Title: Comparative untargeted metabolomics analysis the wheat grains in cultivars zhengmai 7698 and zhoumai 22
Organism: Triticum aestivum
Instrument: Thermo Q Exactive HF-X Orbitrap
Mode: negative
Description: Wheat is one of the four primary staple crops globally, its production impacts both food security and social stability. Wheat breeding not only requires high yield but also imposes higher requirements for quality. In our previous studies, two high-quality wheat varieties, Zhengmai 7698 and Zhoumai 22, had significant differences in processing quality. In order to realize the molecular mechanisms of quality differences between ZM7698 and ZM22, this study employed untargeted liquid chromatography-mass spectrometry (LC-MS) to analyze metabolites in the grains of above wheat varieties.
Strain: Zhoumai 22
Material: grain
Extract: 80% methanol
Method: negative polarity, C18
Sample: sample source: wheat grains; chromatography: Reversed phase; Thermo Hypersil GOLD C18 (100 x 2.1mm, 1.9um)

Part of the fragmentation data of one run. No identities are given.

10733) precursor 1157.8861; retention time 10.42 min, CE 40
255.2328	100
300.9942	69
533.4559	64
323.2208	32
713.6088	17
811.6876	10
182.1327	6
592.4722	6
475.2293	6
686.3347	5
202.1639	5

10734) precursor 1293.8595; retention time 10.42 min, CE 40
255.2336	100
301.0022	58
323.2195	40
533.4542	34
710.0305	22
879.6522	16
669.4336	14
1186.4918	13
811.6776	13
159.1165	12
722.2630	12
779.1130	11
283.7190	11
194.1033	10
109.8761	10
132.9647	10

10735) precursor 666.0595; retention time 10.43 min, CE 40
666.0630	100
300.9699	35
301.0219	30
343.6999	15
113.1255	15

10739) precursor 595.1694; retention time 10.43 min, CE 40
112.9845	100
255.2332	50
323.2207	43
180.9723	15
391.2108	12
248.9604	12
459.2023	12
99.9254	5
300.9957	4

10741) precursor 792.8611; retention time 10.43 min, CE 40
301.0007	100
681.5798	57
300.9682	55
332.3510	50
238.1423	47
128.8316	47

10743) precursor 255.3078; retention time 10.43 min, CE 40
255.2328	100
255.2040	4
255.1906	3
255.1723	1
255.1376	1

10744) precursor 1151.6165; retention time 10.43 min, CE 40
255.2332	100
300.9961	86
323.2237	44
669.4305	26
533.4593	25
112.9849	24
717.4507	22
459.2001	21
339.3467	20
921.0652	20
428.8498	20
203.1033	20
209.7523	18
171.8413	18
170.9497	18
126.9553	16

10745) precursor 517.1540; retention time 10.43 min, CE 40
102.9557	100
300.9914	53
255.2352	26
313.1931	23
112.9855	16
170.9437	12
106.8569	11

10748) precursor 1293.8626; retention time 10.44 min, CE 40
300.9987	100
255.2328	41
715.1200	23
323.2207	20
714.9686	13
123.0274	8
479.5413	8
496.2850	8

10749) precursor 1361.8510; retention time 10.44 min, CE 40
300.9965	100
255.2322	69
710.0145	29
710.1360	25
1144.4512	19
323.2190	19
1133.2749	17
829.5004	17
374.7177	17
1349.4905	16
472.1067	16
302.1976	15
679.5462	15
522.7677	15
262.1647	15
242.9170	13

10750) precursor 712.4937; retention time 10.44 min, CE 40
255.2327	100
301.0047	55
712.4955	52
152.9970	35
78.9586	32
710.1076	21
63.9019	8
240.8537	8
529.4310	8
133.9233	8

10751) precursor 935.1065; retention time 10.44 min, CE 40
300.9684	100
301.0072	88
382.9674	50
270.8846	47
514.5403	44
818.6838	43
